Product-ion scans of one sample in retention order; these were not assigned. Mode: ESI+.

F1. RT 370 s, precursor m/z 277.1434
>30%	131.004, 149.011, 156.036
5-30%	93.077, 98.976, 107.088, 132.027, 132.999, 147.034, 163.149, 191.021, 203.023, 217.042, 233.032

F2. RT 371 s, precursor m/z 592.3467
>30%	146.983, 387.290, 388.286, 409.275, 533.261, 534.266
5-30%	144.069, 285.000, 385.290, 410.297, 490.241, 537.317, 562.363, 592.344

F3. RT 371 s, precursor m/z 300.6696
>30%	104.109, 112.995, 132.103, 231.018, 234.136
5-30%	91.056, 124.999, 147.118, 171.121, 181.081, 193.103, 216.124, 234.084, 249.081

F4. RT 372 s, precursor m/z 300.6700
>30%	91.057, 104.110, 112.991, 131.001, 132.103, 133.109, 141.068, 163.008, 179.035, 196.933, 234.136, 236.134, 286.905, 299.134

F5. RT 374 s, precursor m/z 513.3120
>30%	104.108, 112.992, 164.154, 184.073, 185.044, 205.064, 215.055, 296.113, 309.136, 385.697, 408.329, 410.406, 457.178, 474.218

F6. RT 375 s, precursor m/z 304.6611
>30%	104.108, 112.992, 131.006, 136.932, 154.942, 162.948, 184.074, 192.961, 210.972, 240.099, 296.057
5-30%	158.036, 208.006, 263.914

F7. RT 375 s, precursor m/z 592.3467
>30%	104.110, 533.262, 534.272
5-30%	105.113, 129.071, 146.983, 207.996, 385.243, 427.279, 427.926, 441.916, 468.209, 473.781, 532.245

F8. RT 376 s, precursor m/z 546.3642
>30%	184.075
5-30%	104.109, 105.111, 185.079, 258.104, 363.287, 528.355
<5%	135.116, 193.117, 242.923, 364.302, 367.214, 383.180, 404.861

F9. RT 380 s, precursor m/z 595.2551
>30%	264.969, 282.982, 357.017, 595.249
5-30%	161.098, 228.952, 300.993, 313.207, 359.672, 369.223, 375.033, 459.513, 467.767, 510.197

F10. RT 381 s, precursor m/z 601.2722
>30%	601.266
5-30%	104.112, 233.035, 296.216, 320.161, 330.021, 345.021, 360.019, 364.242, 411.008, 411.246, 463.768, 472.094, 482.297

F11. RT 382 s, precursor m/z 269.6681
>30%	118.924, 136.933
5-30%	95.000, 97.993, 120.955, 138.965, 154.940, 156.977, 170.915, 210.975, 216.927, 229.123, 234.940, 250.963

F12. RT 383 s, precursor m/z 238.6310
>30%	118.922, 136.932, 154.943
5-30%	102.925, 116.931, 122.918, 170.016, 174.949, 175.958, 179.972, 180.960, 194.975, 211.973, 228.985

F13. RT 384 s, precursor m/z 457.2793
>30%	417.238
5-30%	176.993, 284.300, 399.223, 418.240, 433.199
<5%	145.998, 195.003, 210.967, 266.288, 438.299, 451.206

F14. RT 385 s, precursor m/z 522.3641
>30%	184.074, 415.186
5-30%	162.940, 228.977, 254.028, 257.922, 283.065, 293.141, 349.848, 377.193, 404.070, 433.211, 436.204, 476.232

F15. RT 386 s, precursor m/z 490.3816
>30%	104.109, 490.374
5-30%	106.117, 132.103, 357.147
<5%	105.107, 235.139, 274.898, 288.099, 314.909, 330.856, 367.355, 405.234, 473.370

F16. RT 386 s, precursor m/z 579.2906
>30%	353.265
5-30%	107.966, 108.094, 123.083, 163.107, 212.980, 230.989, 231.013, 249.002, 311.239, 341.046, 354.270, 359.042, 453.297

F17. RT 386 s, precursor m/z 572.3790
>30%	184.074
5-30%	125.003, 185.075, 389.305, 390.313
<5%	105.071, 106.050, 109.102, 118.068, 125.098, 224.126, 242.049, 295.179, 384.026

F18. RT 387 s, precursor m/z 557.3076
>30%	257.246, 313.273
5-30%	95.086, 109.100, 127.154, 137.129, 239.236, 258.241, 270.976, 275.261, 276.951, 312.920, 314.280, 331.287

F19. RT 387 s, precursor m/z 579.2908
>30%	353.266
5-30%	167.050, 195.004, 212.996, 230.993, 249.000, 323.055, 341.088, 354.270, 395.279, 396.306, 426.807, 561.264, 576.387

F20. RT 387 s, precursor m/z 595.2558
>30%	104.111, 184.074, 185.072, 208.000, 214.174, 217.047, 264.971, 301.987, 357.026, 369.220, 423.118, 429.158, 450.070, 530.832

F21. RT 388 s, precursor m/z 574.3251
>30%	184.074, 389.303
5-30%	104.103, 109.102, 119.090, 120.092, 315.281, 390.311, 406.084, 423.024, 424.458, 429.232, 465.075, 531.240

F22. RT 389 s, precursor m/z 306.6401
>30%	136.933, 154.943, 192.957, 210.970
5-30%	104.108, 107.086, 112.991, 158.041, 184.075, 185.040, 211.965, 212.065, 228.975, 240.100

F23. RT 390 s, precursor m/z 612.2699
>30%	507.218, 508.216, 525.235
5-30%	207.999, 229.195, 305.668, 371.210, 371.234, 459.069, 509.316, 526.236, 527.225, 547.267, 552.246

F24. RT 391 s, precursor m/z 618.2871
>30%	513.233, 531.244, 532.245
5-30%	142.927, 218.004, 367.199, 389.301, 422.848, 474.834, 511.227, 514.244, 559.208, 614.357, 618.280

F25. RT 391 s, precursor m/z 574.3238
>30%	104.108, 184.074, 389.306
5-30%	98.986, 107.088, 121.100, 145.099, 173.022, 203.181, 242.042, 315.270, 390.310, 402.302, 572.373

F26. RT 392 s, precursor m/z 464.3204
>30%	292.301, 445.282
5-30%	147.032, 155.004, 243.979, 251.945, 293.299, 303.217, 310.305, 354.853, 378.884, 389.066, 390.275, 430.375

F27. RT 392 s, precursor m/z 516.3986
>30%	104.108, 132.104
5-30%	105.117, 113.062, 133.104, 151.150, 159.011, 203.054, 245.221, 291.110, 357.911, 376.864, 378.841, 379.981

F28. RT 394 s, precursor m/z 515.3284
>30%	104.110, 107.968, 132.100, 185.034, 185.164, 203.054, 209.981, 246.044, 259.082, 266.152, 266.243, 319.232, 353.261, 431.391

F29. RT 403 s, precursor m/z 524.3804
>30%	184.075
5-30%	125.003, 185.074, 236.000, 241.004, 315.382, 339.976, 341.307, 388.716, 439.811, 506.375
<5%	184.207, 215.198, 400.840

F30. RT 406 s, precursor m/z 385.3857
>30%	324.327
5-30%	95.050, 97.110, 127.150, 129.074, 186.953, 221.053, 267.267, 299.885, 325.334, 326.340, 327.877, 346.317, 351.077

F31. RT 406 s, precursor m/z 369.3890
>30%	324.328, 325.334
5-30%	186.923, 190.917, 201.088, 215.891, 220.122, 243.134, 287.874, 297.138, 312.955, 326.336, 327.873, 349.193

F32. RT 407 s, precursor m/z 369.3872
>30%	324.325, 325.331
5-30%	95.087, 145.004, 173.092, 190.952, 239.130, 257.147, 258.132, 275.151, 287.866, 319.908, 321.401, 330.122

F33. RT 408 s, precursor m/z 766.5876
>30%	184.074
5-30%	135.001, 185.074, 213.098, 373.235, 516.822, 542.834, 590.739, 613.341, 656.761, 703.069, 730.051, 733.480, 763.561

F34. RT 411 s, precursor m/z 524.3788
>30%	104.108, 184.074, 341.306
5-30%	105.115, 109.100, 125.101, 155.014, 173.023, 185.075, 259.128, 301.142, 342.306, 522.322, 524.374

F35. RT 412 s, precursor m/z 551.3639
>30%	104.110, 115.963, 184.076, 271.333, 341.302, 367.308, 393.779, 396.845, 420.805, 443.106, 492.852
5-30%	119.951, 443.236, 458.801

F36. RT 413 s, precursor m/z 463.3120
>30%	109.101, 141.056, 184.072, 208.068, 209.054, 221.859, 280.917, 304.918, 337.164, 343.881, 371.215, 379.090, 389.231, 398.819

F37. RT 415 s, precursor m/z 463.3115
>30%	107.973, 131.082, 155.016, 257.114, 294.315, 295.324, 312.331, 358.850, 366.886
5-30%	112.961, 256.909, 329.884, 398.230, 405.784

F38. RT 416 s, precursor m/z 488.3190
>30%	176.995, 445.269
5-30%	120.968, 146.000, 177.996, 195.009, 294.310, 365.307, 366.297, 376.157, 414.294, 427.257, 446.273
<5%	229.024

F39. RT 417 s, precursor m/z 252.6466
>30%	136.932, 154.943
5-30%	95.087, 116.934, 118.921, 153.124, 162.945, 172.956, 176.960, 182.937, 210.977, 212.921, 219.962, 225.953

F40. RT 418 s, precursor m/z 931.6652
>30%	466.331, 467.332
5-30%	423.299, 448.321, 468.339, 526.294
<5%	98.986, 449.319, 469.345, 488.329, 577.455, 778.882, 817.671, 819.687

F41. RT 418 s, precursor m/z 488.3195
>30%	176.994, 445.268
5-30%	120.967, 145.999, 177.997, 195.002, 295.324, 365.301, 366.301, 372.872, 427.256, 443.306, 446.272, 447.272

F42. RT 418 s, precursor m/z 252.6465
>30%	118.919, 136.933, 154.942
5-30%	97.997, 130.998, 140.919, 164.105, 168.933, 176.957, 186.950, 193.084, 194.975, 210.971, 245.118

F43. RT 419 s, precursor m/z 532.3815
>30%	104.108, 473.300, 474.306
5-30%	185.077, 190.008, 198.974, 236.995, 336.900, 337.306, 399.267, 418.392, 430.160, 475.297, 487.186

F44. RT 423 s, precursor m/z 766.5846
>30%	184.075
5-30%	132.989, 166.064, 185.077, 186.078, 288.924, 319.228, 371.253, 431.817, 473.326, 641.993, 669.759, 749.324, 766.589

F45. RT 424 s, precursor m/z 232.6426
>30%	135.084, 175.086, 184.096, 193.099
5-30%	109.063, 139.059, 166.097, 173.092, 184.128, 185.053, 191.104, 203.134, 209.097, 221.136

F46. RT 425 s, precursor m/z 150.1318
>30%	134.098, 135.106
5-30%	106.067, 120.082, 136.110, 150.129
<5%	104.051, 107.075, 118.067, 121.089

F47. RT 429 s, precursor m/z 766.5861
>30%	184.075
5-30%	104.108, 125.005, 185.078, 186.073, 349.245, 367.180, 382.993, 399.243, 451.253, 555.567, 566.787, 594.790, 703.444

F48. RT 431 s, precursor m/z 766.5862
>30%	184.074
5-30%	104.109, 185.076, 186.977, 360.895, 413.264, 441.301, 518.855, 527.289, 539.580, 566.739, 603.778, 684.773, 709.511

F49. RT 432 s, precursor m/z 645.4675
>30%	104.108, 132.119, 207.116, 225.986, 370.880, 407.164, 472.846, 478.824, 522.384, 522.766, 522.802, 541.214, 551.863, 556.055

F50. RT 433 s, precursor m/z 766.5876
>30%	184.075, 185.076
5-30%	359.974, 444.837, 513.908, 544.784, 555.304, 632.774, 638.705, 653.068, 658.747, 718.120, 722.066, 738.653

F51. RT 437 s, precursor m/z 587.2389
>30%	340.871, 375.278, 446.812, 455.834, 465.208, 474.223, 480.842, 482.191, 483.228, 511.207, 526.207, 527.191, 528.201, 544.203

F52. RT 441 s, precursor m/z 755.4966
>30%	353.210, 354.219, 425.265
5-30%	355.221, 356.220, 426.267, 509.218, 582.786, 585.734, 596.784, 620.094, 632.200, 645.208, 670.378

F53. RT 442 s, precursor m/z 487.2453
>30%	367.197, 368.195
5-30%	207.064, 247.169, 299.193, 375.294, 386.839, 390.854, 403.277, 419.162, 420.299, 420.801, 429.261, 440.821

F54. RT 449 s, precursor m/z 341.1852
>30%	97.970, 105.072, 110.975, 135.089, 153.026, 159.049, 165.023, 183.032, 184.041, 193.052, 215.073, 229.126, 233.081, 285.116

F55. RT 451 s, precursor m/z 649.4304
>30%	347.195
5-30%	345.170, 348.201, 349.206, 575.303
<5%	297.176, 331.168, 345.200, 549.320, 617.306, 635.322

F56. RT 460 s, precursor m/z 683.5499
>30%	353.265
5-30%	119.087, 135.006, 152.942, 179.070, 184.078, 354.268, 355.222, 355.280, 356.677, 493.151, 495.984, 515.126, 515.311

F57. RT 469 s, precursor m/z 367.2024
>30%	105.006, 141.070, 145.038, 159.119, 184.010, 219.075, 233.059, 237.083, 271.104, 275.152, 277.116, 298.113, 299.186, 324.336

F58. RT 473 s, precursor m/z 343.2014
>30%	105.004, 107.087, 110.974, 111.988, 135.118, 159.045, 160.122, 165.023, 166.997, 201.049, 205.053, 207.035, 232.075, 241.083

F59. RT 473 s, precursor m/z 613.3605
>30%	119.086, 121.102, 158.112, 159.117, 171.120, 195.118, 211.153, 227.115, 265.123, 319.210, 351.212, 535.318, 553.326, 554.330

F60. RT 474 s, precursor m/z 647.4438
>30%	343.195
5-30%	344.200, 361.205, 362.206
<5%	145.103, 227.145, 327.218, 345.203

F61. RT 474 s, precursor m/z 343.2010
>30%	343.196
5-30%	107.085, 110.977, 117.067, 119.088, 129.026, 137.036, 139.012, 163.151, 193.054, 201.077, 223.067, 245.088, 264.104

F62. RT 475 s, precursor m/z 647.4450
>30%	343.196
5-30%	133.100, 191.107, 205.050, 241.155, 327.217, 329.223, 343.135, 344.199, 344.249, 344.689, 361.203, 379.287, 424.967

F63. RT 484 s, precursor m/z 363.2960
>30%	123.083, 179.144
5-30%	93.072, 95.087, 109.064, 123.116, 133.103, 145.100, 180.150, 201.127, 207.182, 289.253, 307.231, 308.229

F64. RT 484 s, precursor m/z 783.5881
>30%	403.281, 404.287
5-30%	385.274, 405.288
<5%	184.080, 304.914

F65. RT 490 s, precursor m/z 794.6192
>30%	184.075
5-30%	157.102, 185.081, 201.170, 320.862, 351.218, 473.175, 518.787, 523.152, 666.446, 674.247, 695.428, 728.116, 732.505

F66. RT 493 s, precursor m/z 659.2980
>30%	173.139, 199.157, 225.110, 302.220, 304.924, 345.173, 347.284, 352.828, 423.127, 450.328, 468.802, 506.787, 573.774, 628.911

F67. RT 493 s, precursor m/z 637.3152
>30%	525.188, 581.240, 582.241
5-30%	147.085, 257.193, 277.180, 295.107, 362.933, 549.038, 566.276, 581.316, 583.243, 584.237, 608.836

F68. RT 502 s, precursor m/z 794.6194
>30%	184.075
5-30%	104.110, 124.998, 135.005, 175.953, 185.077, 221.180, 253.102, 349.212, 357.118, 378.245, 630.839, 728.477, 732.472

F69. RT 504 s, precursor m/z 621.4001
>30%	563.353, 621.394
5-30%	181.162, 200.953, 374.831, 377.253, 470.219, 472.301, 515.296, 564.356, 565.361, 578.833, 603.379, 619.245

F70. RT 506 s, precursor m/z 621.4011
>30%	181.079, 193.084, 255.167, 263.128, 292.923, 366.200, 377.231, 389.293, 472.275, 513.132, 515.309, 536.178, 563.353, 564.346

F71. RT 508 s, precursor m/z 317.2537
>30%	105.071, 109.102, 117.073, 119.087, 121.102, 131.087, 133.103, 145.102, 147.118, 155.087, 159.117, 161.133, 175.152, 189.162

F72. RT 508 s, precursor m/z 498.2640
>30%	266.117, 313.147, 341.179, 347.146, 361.160
5-30%	127.042, 171.000, 219.052, 220.061, 226.953, 314.156, 321.049, 331.226, 361.664

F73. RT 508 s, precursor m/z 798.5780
>30%	184.074
5-30%	129.056, 135.119, 141.068, 155.068, 161.135, 185.076, 187.111, 201.160, 331.226, 494.285, 780.549, 781.555, 795.598

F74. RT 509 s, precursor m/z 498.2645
>30%	313.149, 321.048, 331.156, 341.177, 347.140
5-30%	220.062, 226.952, 261.033, 266.116, 314.161, 331.227, 359.251, 361.161, 361.659

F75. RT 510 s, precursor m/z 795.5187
>30%	184.077
5-30%	129.060, 141.075, 159.120, 182.103, 183.110, 239.187, 257.192, 267.211, 311.201, 331.232, 347.202, 359.265, 371.161

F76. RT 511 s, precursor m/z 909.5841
>30%	226.958, 362.926, 381.291, 430.905, 460.299, 460.337, 466.872, 522.648, 653.757, 657.013, 682.438, 839.509, 886.249, 892.475

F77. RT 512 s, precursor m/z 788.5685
>30%	729.482, 730.492, 788.561
5-30%	146.979, 184.073, 270.985, 373.895, 431.304, 446.901, 583.496, 587.281, 656.236, 731.469, 753.007

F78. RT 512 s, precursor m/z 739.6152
>30%	381.295, 382.298
5-30%	158.966, 226.954, 243.938, 310.205, 314.919, 377.166, 383.305, 385.107, 385.209, 385.238, 509.339, 606.441

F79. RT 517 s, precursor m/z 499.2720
>30%	315.163, 341.179, 342.184, 361.163
5-30%	219.053, 226.951, 267.119, 333.180, 333.247, 348.154, 348.659, 357.159, 359.196, 499.265

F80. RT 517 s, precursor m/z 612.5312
>30%	177.164, 178.166, 297.204, 332.226, 610.520
5-30%	123.118, 187.154, 237.089, 268.155, 270.982, 275.257, 294.884, 321.044, 609.503

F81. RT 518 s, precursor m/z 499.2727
>30%	341.177, 348.151
5-30%	145.061, 161.135, 225.162, 226.951, 315.162, 316.171, 342.182, 348.651, 361.159, 361.659, 362.161, 499.266

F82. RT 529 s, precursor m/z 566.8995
>30%	226.953
5-30%	270.983, 291.896, 291.937, 294.942, 327.236, 362.925, 369.078, 381.301, 423.308, 446.847, 458.856, 565.311, 565.399

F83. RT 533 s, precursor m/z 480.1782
>30%	218.888, 301.198, 439.145, 441.141
5-30%	184.848, 220.889, 228.883, 229.886, 230.883, 244.863, 259.146, 303.190, 440.141, 442.143

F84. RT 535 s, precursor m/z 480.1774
>30%	218.889, 301.196, 439.144, 441.142
5-30%	220.886, 230.880, 259.151, 275.129, 302.197, 303.198, 312.989, 341.040, 440.147, 442.145

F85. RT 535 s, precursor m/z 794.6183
>30%	184.074
5-30%	125.000, 185.076, 313.191, 340.897, 349.952, 392.393, 424.873, 429.228, 452.331, 466.880, 565.802, 658.849, 774.489

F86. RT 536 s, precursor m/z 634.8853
>30%	226.951
5-30%	117.074, 123.121, 227.958, 255.206, 262.903, 277.180, 431.884, 439.361, 466.842, 489.474, 496.815, 510.333, 631.174

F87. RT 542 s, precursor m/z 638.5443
>30%	129.094, 147.119, 149.134, 151.147, 152.156, 177.130, 227.956, 239.123, 279.132, 295.192, 354.254, 390.860, 527.231, 636.156

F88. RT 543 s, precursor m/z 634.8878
>30%	226.954, 633.151
5-30%	151.153, 158.965, 193.160, 237.158, 267.268, 277.177, 285.233, 294.938, 395.868, 427.207, 606.473, 631.463

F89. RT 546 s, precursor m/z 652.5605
>30%	652.553
5-30%	147.117, 158.966, 174.946, 200.949, 207.172, 208.192, 226.957, 227.957, 235.130, 241.001, 243.940, 340.370, 650.557

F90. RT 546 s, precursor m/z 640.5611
>30%	295.192, 297.212, 501.485, 638.531, 640.554
5-30%	151.153, 165.163, 171.067, 190.132, 200.963, 221.151, 299.218, 356.281, 388.914

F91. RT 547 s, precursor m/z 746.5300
>30%	185.089, 200.905, 200.954, 226.950, 270.982, 318.245, 336.936, 377.217, 378.919, 404.917, 438.189, 472.905, 475.777, 584.454

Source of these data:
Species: Acropora yongei
Acquired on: maXis
Study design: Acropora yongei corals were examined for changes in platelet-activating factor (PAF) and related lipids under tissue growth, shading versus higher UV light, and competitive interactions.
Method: C18 UPLC, positive ESI, maXis Q-TOF
Material: coral tissue extract
Extract: 70% methanol
Dataset: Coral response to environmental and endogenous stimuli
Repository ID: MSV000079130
